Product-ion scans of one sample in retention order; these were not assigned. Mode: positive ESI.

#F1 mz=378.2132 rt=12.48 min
```text
361.167; I=100
360.290; I=78
343.156; I=15
317.694; I=13
290.286; I=16
271.268; I=11
248.261; I=15
231.087; I=15
195.248; I=10
157.122; I=58
155.112; I=10
141.159; I=26
139.140; I=10
127.110; I=9
123.122; I=24
121.125; I=11
115.144; I=41
113.154; I=31
109.135; I=15
101.076; I=33
99.071; I=59
97.116; I=29
```

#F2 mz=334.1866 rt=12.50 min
```text
317.163; I=100
316.183; I=61
299.216; I=17
289.205; I=10
288.333; I=7
274.229; I=12
271.089; I=11
215.227; I=15
204.120; I=9
171.158; I=26
169.121; I=22
167.129; I=11
157.119; I=18
148.914; I=15
131.056; I=9
115.012; I=16
113.095; I=22
111.131; I=14
109.107; I=14
101.116; I=29
99.065; I=23
97.130; I=29
```

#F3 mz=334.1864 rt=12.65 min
```text
317.247; I=100
316.294; I=63
299.258; I=24
289.259; I=12
257.206; I=12
243.157; I=9
215.127; I=20
171.133; I=25
169.017; I=22
167.212; I=14
159.175; I=6
157.090; I=29
149.060; I=10
141.065; I=9
131.113; I=7
123.059; I=8
115.086; I=19
111.129; I=8
109.132; I=15
101.099; I=31
99.139; I=25
97.133; I=29
```

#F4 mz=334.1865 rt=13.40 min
```text
317.213; I=100
316.312; I=56
299.186; I=28
288.261; I=8
271.168; I=15
215.090; I=15
171.133; I=17
169.038; I=23
167.215; I=15
157.114; I=27
153.179; I=10
149.118; I=15
141.086; I=9
139.141; I=8
125.086; I=9
115.120; I=13
113.115; I=20
111.119; I=12
109.132; I=16
101.099; I=26
99.122; I=19
97.070; I=34
```

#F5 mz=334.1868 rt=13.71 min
```text
317.190; I=100
316.229; I=53
299.219; I=17
274.235; I=15
257.209; I=6
215.145; I=18
171.043; I=20
169.106; I=17
167.139; I=14
157.157; I=19
149.063; I=22
143.148; I=8
141.026; I=11
131.041; I=7
125.157; I=9
123.124; I=18
115.021; I=17
113.148; I=17
111.153; I=7
109.072; I=11
101.079; I=30
97.075; I=28
```

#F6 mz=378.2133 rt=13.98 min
```text
361.221; I=100
360.363; I=96
359.410; I=34
343.249; I=23
342.292; I=16
333.339; I=11
318.224; I=40
289.314; I=12
248.134; I=35
231.056; I=12
159.112; I=18
157.077; I=49
155.086; I=14
141.106; I=26
139.138; I=12
123.150; I=28
115.088; I=50
113.092; I=29
111.077; I=23
101.084; I=26
99.107; I=65
97.079; I=46
```

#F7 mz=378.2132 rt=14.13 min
```text
361.170; I=100
360.267; I=89
343.231; I=28
320.150; I=12
318.108; I=29
248.140; I=38
171.207; I=13
157.156; I=41
155.069; I=10
142.112; I=10
141.009; I=26
137.112; I=14
123.120; I=21
115.134; I=37
113.104; I=30
111.043; I=24
109.070; I=14
101.091; I=20
99.035; I=58
97.051; I=35
94.969; I=21
85.072; I=11
```

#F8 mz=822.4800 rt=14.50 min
```text
805.582; I=12
804.563; I=15
803.654; I=6
778.400; I=7
764.654; I=5
763.679; I=12
762.637; I=13
734.497; I=7
692.547; I=8
636.535; I=5
604.357; I=100
549.829; I=5
518.355; I=5
386.172; I=10
184.090; I=7
```

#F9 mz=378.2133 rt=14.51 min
```text
361.285; I=100
360.317; I=99
359.389; I=28
343.203; I=19
336.335; I=11
318.154; I=23
315.278; I=9
290.268; I=13
248.161; I=26
231.099; I=11
195.245; I=10
171.162; I=11
157.049; I=33
141.165; I=35
125.064; I=12
123.073; I=20
115.140; I=40
113.111; I=29
109.080; I=15
101.077; I=22
99.060; I=51
97.111; I=37
```

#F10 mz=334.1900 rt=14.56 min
```text
317.160; I=100
316.301; I=47
299.210; I=17
276.176; I=6
274.249; I=11
271.274; I=8
257.235; I=8
215.188; I=25
203.229; I=5
171.112; I=27
169.071; I=18
157.110; I=14
149.097; I=13
139.166; I=8
123.051; I=14
115.120; I=15
113.050; I=22
111.149; I=9
109.141; I=15
101.123; I=33
99.071; I=13
97.095; I=23
```

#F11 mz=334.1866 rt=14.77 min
```text
317.205; I=100
316.298; I=43
299.277; I=17
274.124; I=11
271.136; I=8
257.188; I=9
243.068; I=7
215.148; I=17
181.198; I=6
171.169; I=30
169.087; I=22
166.986; I=10
157.092; I=17
155.136; I=8
149.043; I=12
123.167; I=7
115.101; I=16
113.058; I=13
111.106; I=10
109.090; I=11
101.128; I=17
99.112; I=19
```

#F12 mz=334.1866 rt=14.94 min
```text
317.124; I=100
316.166; I=58
299.136; I=21
292.178; I=8
274.245; I=10
267.250; I=7
257.090; I=10
215.108; I=40
187.152; I=8
171.041; I=27
169.126; I=23
167.089; I=10
157.123; I=11
155.050; I=9
149.011; I=11
141.090; I=10
123.117; I=11
115.121; I=27
113.000; I=23
111.111; I=13
109.089; I=12
97.039; I=22
```

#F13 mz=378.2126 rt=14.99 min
```text
361.196; I=100
360.356; I=87
350.318; I=8
343.257; I=23
342.357; I=11
320.366; I=9
318.157; I=39
248.166; I=25
231.152; I=9
195.173; I=9
171.170; I=8
165.118; I=8
159.121; I=10
157.206; I=49
155.189; I=13
141.168; I=18
123.143; I=25
115.141; I=41
113.056; I=45
111.124; I=25
99.121; I=42
97.092; I=47
```

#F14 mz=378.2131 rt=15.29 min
```text
361.260; I=94
360.259; I=100
359.307; I=19
343.322; I=23
320.317; I=12
318.159; I=20
290.285; I=18
248.161; I=31
247.264; I=9
231.213; I=12
195.133; I=16
171.181; I=17
159.127; I=11
157.034; I=60
155.186; I=11
137.095; I=16
131.050; I=10
115.132; I=42
113.130; I=28
111.135; I=25
99.134; I=44
85.117; I=16
```

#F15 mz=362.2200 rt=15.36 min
```text
345.162; I=100
344.308; I=48
343.340; I=8
327.204; I=8
302.132; I=11
299.275; I=5
288.041; I=5
260.156; I=7
259.161; I=5
231.267; I=5
215.084; I=8
157.096; I=16
141.042; I=5
132.069; I=10
123.104; I=13
115.077; I=10
113.104; I=13
111.082; I=8
101.058; I=14
99.049; I=17
97.135; I=13
95.131; I=5
```

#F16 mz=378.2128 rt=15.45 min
```text
369.366; I=22
361.158; I=100
360.260; I=90
359.243; I=16
343.183; I=14
342.398; I=13
318.169; I=20
315.091; I=10
248.197; I=21
195.059; I=10
159.194; I=16
157.158; I=35
155.152; I=10
141.170; I=17
123.082; I=30
115.073; I=34
113.151; I=27
111.072; I=17
109.053; I=11
99.025; I=46
97.091; I=27
95.117; I=12
```

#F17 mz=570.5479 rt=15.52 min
```text
553.473; I=39
552.485; I=9
496.531; I=13
328.368; I=17
311.332; I=7
283.243; I=4
272.335; I=100
254.318; I=20
225.244; I=47
207.165; I=4
149.124; I=5
137.111; I=5
135.106; I=8
123.165; I=5
121.118; I=4
```

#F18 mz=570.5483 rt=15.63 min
```text
553.451; I=49
552.440; I=6
535.316; I=5
496.540; I=14
371.223; I=5
328.382; I=17
311.321; I=6
272.311; I=100
254.285; I=17
225.196; I=42
149.163; I=6
137.153; I=6
135.107; I=8
```

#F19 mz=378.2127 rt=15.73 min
```text
361.274; I=97
360.252; I=100
359.281; I=16
343.277; I=28
342.317; I=12
318.185; I=32
315.305; I=13
248.251; I=30
231.141; I=11
195.206; I=16
191.198; I=11
157.063; I=63
141.176; I=34
137.134; I=17
123.127; I=21
115.031; I=45
113.089; I=30
111.109; I=30
101.087; I=15
99.026; I=71
97.132; I=45
85.077; I=10
```

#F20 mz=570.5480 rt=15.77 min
```text
553.437; I=15
552.666; I=4
514.394; I=16
496.556; I=15
328.369; I=16
272.320; I=100
271.299; I=6
254.269; I=17
225.221; I=45
149.134; I=5
137.107; I=5
135.108; I=6
121.157; I=4
```

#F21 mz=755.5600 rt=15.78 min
```text
570.548; I=60
185.077; I=13
184.074; I=100
```

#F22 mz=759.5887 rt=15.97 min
```text
700.335; I=5
654.419; I=6
639.441; I=6
444.223; I=5
421.865; I=5
405.949; I=5
389.137; I=4
366.031; I=5
356.147; I=5
342.021; I=8
299.063; I=9
285.008; I=6
282.053; I=5
281.052; I=11
195.101; I=4
185.077; I=13
184.074; I=100
181.084; I=7
149.045; I=9
104.931; I=4
101.139; I=4
```

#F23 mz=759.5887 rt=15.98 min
```text
742.554; I=82
741.552; I=78
730.231; I=32
729.422; I=60
701.474; I=51
700.477; I=100
699.443; I=98
635.429; I=24
629.519; I=73
619.594; I=34
618.551; I=36
613.374; I=27
574.606; I=32
504.155; I=80
503.138; I=42
457.185; I=26
430.220; I=23
429.150; I=33
341.024; I=26
282.083; I=29
281.006; I=68
184.045; I=47
```

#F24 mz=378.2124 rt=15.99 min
```text
361.220; I=87
360.270; I=100
349.295; I=13
343.309; I=37
333.280; I=9
331.851; I=9
318.302; I=41
316.360; I=9
248.219; I=33
231.198; I=9
196.186; I=11
195.160; I=10
171.181; I=11
157.031; I=50
155.106; I=15
141.066; I=32
131.153; I=11
115.138; I=35
113.148; I=21
111.142; I=20
101.072; I=27
95.074; I=11
```

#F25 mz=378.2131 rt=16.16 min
```text
361.261; I=95
360.274; I=100
359.413; I=14
343.224; I=22
318.142; I=27
292.954; I=9
248.121; I=27
231.229; I=12
195.179; I=24
171.174; I=11
157.063; I=54
142.184; I=11
141.084; I=21
139.139; I=11
123.087; I=29
115.080; I=51
113.076; I=36
111.074; I=29
109.076; I=15
101.084; I=26
99.027; I=61
97.110; I=35
```

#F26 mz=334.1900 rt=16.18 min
```text
317.124; I=100
316.160; I=51
299.166; I=17
274.173; I=13
271.254; I=13
246.081; I=7
215.175; I=40
204.173; I=10
203.228; I=7
171.082; I=23
169.086; I=22
167.102; I=15
157.021; I=16
149.113; I=13
141.154; I=11
123.097; I=8
115.129; I=18
113.004; I=18
111.111; I=12
109.091; I=8
101.011; I=31
99.018; I=17
```

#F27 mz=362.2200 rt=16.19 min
```text
345.178; I=100
344.354; I=38
327.164; I=15
320.127; I=5
317.162; I=8
302.209; I=14
285.132; I=4
243.164; I=10
232.222; I=5
231.245; I=5
185.158; I=5
181.146; I=5
157.134; I=14
141.095; I=6
132.158; I=7
123.106; I=7
115.088; I=8
113.101; I=12
111.136; I=10
101.113; I=10
99.135; I=19
97.073; I=17
```

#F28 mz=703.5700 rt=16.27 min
```text
685.674; I=8
684.637; I=11
186.074; I=6
185.062; I=22
184.028; I=100
```

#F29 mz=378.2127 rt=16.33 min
```text
369.796; I=16
369.088; I=69
361.164; I=86
360.267; I=100
359.347; I=14
343.163; I=22
318.248; I=34
301.121; I=8
290.310; I=9
248.105; I=23
157.029; I=39
155.165; I=15
142.132; I=11
140.988; I=20
137.134; I=10
123.138; I=27
115.157; I=35
113.056; I=27
111.073; I=31
101.085; I=22
99.129; I=53
97.050; I=30
```

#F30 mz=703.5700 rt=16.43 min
```text
685.541; I=12
684.508; I=6
186.021; I=9
185.050; I=26
184.050; I=100
```

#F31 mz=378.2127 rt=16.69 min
```text
361.238; I=100
360.302; I=95
359.397; I=25
343.153; I=26
342.185; I=12
327.313; I=14
319.396; I=11
318.126; I=20
315.359; I=11
290.308; I=11
248.209; I=30
195.172; I=17
191.033; I=13
171.160; I=12
165.136; I=11
159.163; I=14
157.085; I=51
141.133; I=23
123.122; I=29
113.130; I=38
111.050; I=41
97.066; I=32
```

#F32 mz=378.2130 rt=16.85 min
```text
361.231; I=83
360.276; I=100
343.227; I=34
290.223; I=14
289.165; I=10
248.186; I=26
231.162; I=11
194.936; I=10
191.015; I=12
159.174; I=16
156.968; I=60
141.018; I=27
137.178; I=11
123.043; I=15
115.065; I=37
113.123; I=30
110.980; I=22
109.048; I=15
101.041; I=19
98.997; I=43
97.104; I=24
95.102; I=16
```

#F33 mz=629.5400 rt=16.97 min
```text
343.298; I=17
342.333; I=100
341.395; I=94
270.269; I=7
269.292; I=7
203.198; I=5
```

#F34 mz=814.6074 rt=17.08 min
```text
755.464; I=14
631.471; I=100
629.546; I=6
609.490; I=18
513.239; I=5
184.074; I=38
146.982; I=44
```

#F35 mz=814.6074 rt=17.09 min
```text
756.643; I=64
755.521; I=100
631.630; I=9
629.622; I=27
628.637; I=6
```

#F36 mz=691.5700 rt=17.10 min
```text
186.078; I=12
185.077; I=27
184.074; I=100
```

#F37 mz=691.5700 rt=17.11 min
```text
691.574; I=6
673.613; I=11
672.698; I=6
593.633; I=6
186.042; I=10
185.075; I=27
184.052; I=100
```

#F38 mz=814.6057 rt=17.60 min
```text
756.657; I=100
674.600; I=8
673.714; I=28
672.898; I=6
629.628; I=49
628.715; I=11
627.741; I=7
503.356; I=5
502.411; I=17
```

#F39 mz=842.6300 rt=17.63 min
```text
805.628; I=28
804.646; I=100
784.675; I=41
783.718; I=13
782.623; I=5
600.391; I=4
502.387; I=7
```

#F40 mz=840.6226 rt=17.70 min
```text
808.744; I=4
782.636; I=100
781.585; I=25
780.596; I=5
657.648; I=4
655.707; I=13
```

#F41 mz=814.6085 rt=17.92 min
```text
756.628; I=89
755.656; I=5
754.662; I=4
673.615; I=12
629.629; I=100
628.777; I=6
```

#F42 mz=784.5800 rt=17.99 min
```text
725.525; I=5
724.537; I=9
185.049; I=16
184.031; I=100
```

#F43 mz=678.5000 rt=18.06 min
```text
537.479; I=100
536.474; I=11
535.472; I=10
311.295; I=6
184.074; I=69
109.101; I=5
```

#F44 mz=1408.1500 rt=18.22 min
```text
888.694; I=19
887.729; I=81
886.776; I=58
718.664; I=4
705.559; I=21
704.622; I=100
703.740; I=89
```

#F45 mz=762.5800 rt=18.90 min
```text
187.082; I=11
186.078; I=47
185.078; I=43
184.074; I=100
125.000; I=5
```

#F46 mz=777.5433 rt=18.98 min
```text
748.371; I=8
650.084; I=42
649.423; I=100
637.597; I=12
575.657; I=18
503.424; I=6
502.510; I=49
479.515; I=7
478.354; I=56
```

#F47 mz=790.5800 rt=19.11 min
```text
662.624; I=10
650.663; I=5
649.647; I=15
605.606; I=25
550.384; I=13
502.406; I=6
184.041; I=100
```

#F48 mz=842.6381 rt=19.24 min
```text
783.495; I=13
659.503; I=100
637.522; I=20
184.074; I=43
146.982; I=42
```

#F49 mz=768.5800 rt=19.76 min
```text
709.632; I=10
527.392; I=7
186.113; I=4
185.057; I=18
184.070; I=100
```

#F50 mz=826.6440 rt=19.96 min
```text
826.646; I=100
818.441; I=4
809.664; I=7
808.670; I=13
796.947; I=7
794.664; I=6
791.718; I=5
790.751; I=5
768.729; I=31
767.565; I=67
766.611; I=8
764.691; I=7
685.752; I=4
643.582; I=5
542.537; I=3
520.456; I=3
464.459; I=6
463.553; I=3
462.374; I=7
280.186; I=9
279.126; I=13
184.149; I=13
```

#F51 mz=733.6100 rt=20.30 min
```text
186.078; I=10
185.077; I=26
184.074; I=100
```

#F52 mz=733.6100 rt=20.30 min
```text
715.585; I=17
186.041; I=11
185.078; I=29
184.052; I=100
```

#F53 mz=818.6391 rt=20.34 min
```text
760.640; I=100
759.611; I=13
690.185; I=4
184.047; I=28
```

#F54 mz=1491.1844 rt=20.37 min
```text
944.704; I=91
943.652; I=100
775.635; I=6
774.608; I=10
761.645; I=52
760.671; I=71
732.658; I=36
731.625; I=51
```

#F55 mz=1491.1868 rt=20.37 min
```text
943.683; I=100
774.653; I=8
760.665; I=68
731.667; I=50
```

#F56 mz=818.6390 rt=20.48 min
```text
760.701; I=100
759.679; I=8
633.680; I=12
184.146; I=15
```

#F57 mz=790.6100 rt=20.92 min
```text
187.082; I=9
186.078; I=40
185.077; I=39
184.074; I=100
125.000; I=4
```

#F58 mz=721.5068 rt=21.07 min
```text
705.563; I=9
704.553; I=5
703.670; I=6
663.639; I=18
662.925; I=4
598.641; I=9
597.620; I=20
596.973; I=5
581.724; I=6
575.668; I=13
280.285; I=13
185.020; I=15
184.044; I=100
```

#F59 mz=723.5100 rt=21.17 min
```text
714.615; I=9
706.585; I=33
705.622; I=24
664.507; I=76
663.666; I=43
663.051; I=12
625.690; I=100
608.463; I=6
603.732; I=9
599.591; I=66
598.698; I=29
597.530; I=5
582.501; I=4
577.679; I=9
576.747; I=13
535.332; I=5
493.518; I=6
479.530; I=5
467.415; I=5
186.023; I=11
185.082; I=7
184.083; I=20
```

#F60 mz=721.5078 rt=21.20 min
```text
186.078; I=16
185.078; I=27
184.074; I=100
```

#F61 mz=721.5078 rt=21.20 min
```text
597.485; I=4
575.817; I=4
480.509; I=6
186.094; I=9
185.055; I=29
184.091; I=100
```

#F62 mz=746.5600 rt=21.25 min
```text
728.690; I=9
605.621; I=92
604.764; I=15
603.731; I=7
185.070; I=16
184.102; I=100
```

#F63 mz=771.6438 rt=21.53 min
```text
753.726; I=11
712.610; I=8
711.624; I=24
710.639; I=5
184.090; I=100
```

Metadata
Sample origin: Homo sapiens
Acquired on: LTQ Velos ETD
Study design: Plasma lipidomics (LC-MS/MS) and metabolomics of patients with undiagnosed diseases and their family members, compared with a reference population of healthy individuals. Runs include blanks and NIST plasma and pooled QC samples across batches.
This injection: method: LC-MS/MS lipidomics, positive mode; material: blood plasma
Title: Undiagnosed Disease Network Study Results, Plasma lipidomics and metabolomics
